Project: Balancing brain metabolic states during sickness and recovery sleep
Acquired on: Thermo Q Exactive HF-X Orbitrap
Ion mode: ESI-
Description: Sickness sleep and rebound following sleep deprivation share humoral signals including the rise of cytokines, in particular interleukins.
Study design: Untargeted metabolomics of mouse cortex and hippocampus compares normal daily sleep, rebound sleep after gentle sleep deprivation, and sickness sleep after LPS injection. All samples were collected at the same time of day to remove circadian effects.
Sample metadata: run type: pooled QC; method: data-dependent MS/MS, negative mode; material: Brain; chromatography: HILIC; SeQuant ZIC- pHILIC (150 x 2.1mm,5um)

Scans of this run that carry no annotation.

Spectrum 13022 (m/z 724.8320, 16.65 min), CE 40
    52.923:4
    78.959:13
    156.946:65
    174.956:100
    186.119:4
    196.024:4
    350.919:7
    372.901:24
    415.415:4
    484.783:4
    499.664:4

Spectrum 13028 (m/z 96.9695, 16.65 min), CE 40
    78.959:100
    96.970:20

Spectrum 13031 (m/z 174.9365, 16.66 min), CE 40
    78.959:43
    156.946:100

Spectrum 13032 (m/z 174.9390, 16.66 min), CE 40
    78.959:40
    156.946:100

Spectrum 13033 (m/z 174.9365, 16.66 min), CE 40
    78.959:42
    156.946:100

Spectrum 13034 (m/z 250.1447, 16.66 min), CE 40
    76.980:4
    78.959:42
    137.025:3
    178.051:11
    179.058:4
    184.953:2
    216.851:14
    218.118:5
    231.874:22
    234.113:4
    250.145:100

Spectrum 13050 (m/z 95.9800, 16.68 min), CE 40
    77.969:100
    78.959:62
    95.980:39

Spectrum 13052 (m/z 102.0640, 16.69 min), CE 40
    73.029:34
    102.064:100

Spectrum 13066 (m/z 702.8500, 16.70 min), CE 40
    78.959:19
    83.957:7
    119.936:9
    156.946:68
    174.957:100
    285.219:8
    311.224:8
    350.920:44
    406.057:8
    434.335:10

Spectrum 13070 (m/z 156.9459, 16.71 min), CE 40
    78.959:100
    156.946:94

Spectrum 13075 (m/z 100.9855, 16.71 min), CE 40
    56.995:100
    57.034:29
    60.993:47
    78.107:23

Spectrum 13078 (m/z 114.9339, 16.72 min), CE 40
    71.014:9
    71.050:50
    97.029:10
    97.931:18
    114.934:100

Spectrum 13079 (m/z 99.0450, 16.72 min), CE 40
    57.034:100
    99.045:62

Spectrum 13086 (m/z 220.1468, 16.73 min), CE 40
    55.036:1
    55.044:1
    56.995:2
    78.959:1
    148.053:6
    157.078:1
    165.823:1
    205.123:26
    220.147:100

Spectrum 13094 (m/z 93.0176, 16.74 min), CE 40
    65.039:27
    73.011:50
    74.991:100
    76.988:64

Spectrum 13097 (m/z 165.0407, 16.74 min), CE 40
    74.990:8
    79.957:9
    91.022:3
    121.029:31
    149.009:100
    165.040:19

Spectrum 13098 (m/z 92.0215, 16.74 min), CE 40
    59.967:8
    60.966:6
    74.991:28
    75.990:100
    75.994:17
    76.987:3
    92.021:19

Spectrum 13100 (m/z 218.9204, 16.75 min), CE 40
    76.980:8
    78.959:100
    203.145:7

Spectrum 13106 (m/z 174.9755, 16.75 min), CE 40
    78.959:40
    156.946:100

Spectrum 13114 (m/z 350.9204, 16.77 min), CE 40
    78.959:23
    156.946:79
    174.956:100

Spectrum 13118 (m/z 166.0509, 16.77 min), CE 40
    68.996:18
    79.957:51
    80.965:4
    136.053:4
    150.009:4
    156.946:2
    166.054:100

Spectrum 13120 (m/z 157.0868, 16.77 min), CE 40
    78.959:100

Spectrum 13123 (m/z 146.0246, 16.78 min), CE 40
    102.056:8
    146.025:100

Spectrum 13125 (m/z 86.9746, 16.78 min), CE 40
    78.959:100

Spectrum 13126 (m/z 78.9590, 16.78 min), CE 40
    78.919:1
    78.959:100

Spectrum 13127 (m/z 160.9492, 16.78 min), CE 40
    60.993:100
    72.970:52
    101.024:4
    102.890:3
    116.959:13
    143.890:3
    145.903:3

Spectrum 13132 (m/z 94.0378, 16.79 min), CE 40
    66.035:11
    74.011:2
    75.990:3
    76.970:33
    78.959:13
    85.997:2
    94.038:100

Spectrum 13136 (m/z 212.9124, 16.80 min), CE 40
    78.959:100
    212.913:21

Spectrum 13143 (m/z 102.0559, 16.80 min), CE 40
    73.029:50
    102.056:100

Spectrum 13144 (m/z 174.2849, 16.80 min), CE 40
    78.959:42
    156.946:100

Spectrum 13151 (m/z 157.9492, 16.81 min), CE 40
    78.959:100
    79.963:10
    80.963:9
    157.949:82

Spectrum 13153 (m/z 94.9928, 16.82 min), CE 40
    76.970:100
    78.959:55
    94.990:38

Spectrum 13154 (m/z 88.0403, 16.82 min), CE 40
    78.959:100
    80.963:83
    88.041:96

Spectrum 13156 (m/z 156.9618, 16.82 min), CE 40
    78.959:100

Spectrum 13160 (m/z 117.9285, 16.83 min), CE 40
    53.013:1
    85.988:1
    100.926:26
    117.929:100

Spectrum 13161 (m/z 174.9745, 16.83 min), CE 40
    78.959:41
    156.946:100

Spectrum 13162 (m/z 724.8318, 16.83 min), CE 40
    78.959:11
    156.946:73
    174.957:100
    228.914:6
    228.941:5
    304.272:6
    350.920:11
    372.901:29
    682.530:3

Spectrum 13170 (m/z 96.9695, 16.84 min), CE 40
    78.959:100
    96.969:16

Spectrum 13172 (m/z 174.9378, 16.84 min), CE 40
    78.959:42
    156.946:100

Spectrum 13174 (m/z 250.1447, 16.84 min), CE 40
    75.963:2
    78.959:23
    153.006:3
    155.067:2
    178.051:12
    216.851:11
    218.119:3
    231.874:20
    244.859:3
    250.145:100

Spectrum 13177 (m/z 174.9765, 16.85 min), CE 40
    78.959:41
    156.946:100

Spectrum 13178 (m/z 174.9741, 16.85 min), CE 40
    78.959:42
    156.946:100

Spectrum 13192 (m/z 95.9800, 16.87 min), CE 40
    77.970:100
    78.959:51
    95.980:33

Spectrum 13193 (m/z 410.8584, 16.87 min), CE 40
    78.959:28
    156.946:78
    174.957:100
    228.251:4

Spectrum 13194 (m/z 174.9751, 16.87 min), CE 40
    78.959:42
    156.946:100

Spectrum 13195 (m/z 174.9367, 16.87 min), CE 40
    78.959:39
    156.946:100

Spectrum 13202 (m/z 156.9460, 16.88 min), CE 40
    78.959:100
    156.946:92

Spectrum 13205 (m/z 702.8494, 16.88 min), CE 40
    78.959:7
    156.946:56
    174.957:100
    350.921:41

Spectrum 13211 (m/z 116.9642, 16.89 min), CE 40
    60.993:6
    73.029:9
    99.926:100

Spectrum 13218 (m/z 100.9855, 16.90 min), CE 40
    56.996:100
    57.034:34
    60.993:35
    68.024:28
    74.889:32
    93.888:26

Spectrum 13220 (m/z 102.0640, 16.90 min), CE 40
    73.029:41
    102.064:100

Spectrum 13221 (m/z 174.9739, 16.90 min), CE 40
    78.959:42
    156.946:100

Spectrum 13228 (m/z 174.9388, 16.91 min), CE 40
    78.959:41
    156.946:100

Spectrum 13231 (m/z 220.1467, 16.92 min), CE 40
    55.039:1
    67.972:1
    78.959:2
    120.940:1
    148.053:8
    205.102:2
    205.123:28
    220.147:100

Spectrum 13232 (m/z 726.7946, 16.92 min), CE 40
    78.959:12
    82.966:4
    156.946:13
    174.956:7
    214.967:4
    276.889:8
    278.869:20
    304.267:7
    338.856:16
    356.858:38
    374.869:100
    550.832:23

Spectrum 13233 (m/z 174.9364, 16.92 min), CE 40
    78.959:41
    156.946:100

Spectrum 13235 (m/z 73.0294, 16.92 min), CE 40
    71.014:1
    73.029:100

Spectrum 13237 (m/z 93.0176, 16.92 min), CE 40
    65.040:39
    73.012:64
    74.991:100
    76.988:65

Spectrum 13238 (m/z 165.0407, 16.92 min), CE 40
    74.991:11
    79.957:12
    91.022:4
    93.001:4
    121.029:38
    149.009:100
    165.041:24

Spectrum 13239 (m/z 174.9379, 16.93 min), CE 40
    78.959:42
    156.946:100

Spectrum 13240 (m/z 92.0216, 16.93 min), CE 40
    59.967:6
    60.967:5
    65.014:3
    74.991:30
    75.990:100
    75.994:14
    92.021:12

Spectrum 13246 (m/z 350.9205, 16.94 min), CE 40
    78.959:20
    156.946:71
    174.957:100
    227.265:3

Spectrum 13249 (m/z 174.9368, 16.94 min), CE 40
    78.959:42
    156.946:100

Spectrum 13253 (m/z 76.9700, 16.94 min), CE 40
    52.482:1
    59.967:3
    59.985:7
    61.964:1
    62.964:1
    76.970:100

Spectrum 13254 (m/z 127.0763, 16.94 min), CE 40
    72.018:11
    127.077:100

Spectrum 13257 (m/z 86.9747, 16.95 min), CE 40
    78.959:100

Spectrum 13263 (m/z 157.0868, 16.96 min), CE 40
    78.959:100

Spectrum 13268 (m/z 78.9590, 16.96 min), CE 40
    78.919:1
    78.959:100

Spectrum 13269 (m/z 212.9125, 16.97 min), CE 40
    78.959:100
    212.913:23

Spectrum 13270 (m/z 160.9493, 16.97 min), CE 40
    60.993:100
    72.970:57
    116.959:18
    137.844:4
    143.034:5

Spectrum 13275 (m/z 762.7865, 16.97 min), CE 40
    69.880:4
    78.959:12
    156.946:72
    174.957:100
    356.378:5
    372.903:20
    404.938:5
    410.859:6

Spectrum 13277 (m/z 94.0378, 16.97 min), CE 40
    66.035:8
    68.088:1
    75.990:3
    76.970:26
    78.959:13
    78.973:2
    94.038:100

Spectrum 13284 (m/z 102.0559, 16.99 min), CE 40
    73.029:48
    81.103:11
    102.056:100

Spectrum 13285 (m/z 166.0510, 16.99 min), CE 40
    68.996:15
    79.957:53
    80.965:3
    136.053:6
    150.009:4
    166.054:100

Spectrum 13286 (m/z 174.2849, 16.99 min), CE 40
    78.959:42
    156.946:100

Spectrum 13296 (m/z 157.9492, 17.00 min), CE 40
    78.959:100
    79.963:7
    80.963:6
    157.950:75

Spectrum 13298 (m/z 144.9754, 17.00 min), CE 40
    83.050:38
    99.081:25
    101.061:100

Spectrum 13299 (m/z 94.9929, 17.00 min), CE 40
    76.970:100
    78.959:51
    94.991:34

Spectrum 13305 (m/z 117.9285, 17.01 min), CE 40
    57.950:1
    100.926:22
    117.929:100

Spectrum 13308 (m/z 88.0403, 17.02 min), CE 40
    67.923:11
    78.959:95
    80.963:83
    88.040:100

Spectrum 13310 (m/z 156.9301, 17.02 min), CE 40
    78.959:100

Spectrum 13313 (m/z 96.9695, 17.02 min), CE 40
    78.959:100
    78.967:14
    96.970:17

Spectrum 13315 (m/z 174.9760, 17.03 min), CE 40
    78.959:43
    156.946:100

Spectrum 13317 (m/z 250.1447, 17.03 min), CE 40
    78.959:20
    178.051:11
    179.058:3
    216.850:13
    231.874:22
    232.873:2
    234.114:3
    244.857:3
    250.145:100

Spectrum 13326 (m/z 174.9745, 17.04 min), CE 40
    78.959:40
    156.946:100

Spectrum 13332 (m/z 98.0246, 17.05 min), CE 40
    54.076:2
    54.469:2
    57.793:2
    70.030:4
    71.619:2
    73.648:2
    98.025:100

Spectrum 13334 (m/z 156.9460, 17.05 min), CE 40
    78.959:100
    156.946:87

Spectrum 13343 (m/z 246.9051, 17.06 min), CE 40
    61.304:4
    70.463:4
    78.959:8
    81.544:4
    117.650:4
    246.906:100

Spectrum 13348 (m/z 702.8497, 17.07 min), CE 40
    78.959:9
    156.946:62
    174.957:100
    350.921:48

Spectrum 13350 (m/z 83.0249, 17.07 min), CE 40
    55.019:21
    63.967:13
    83.025:100

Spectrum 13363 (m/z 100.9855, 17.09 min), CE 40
    56.995:100
    57.035:28
    96.051:21
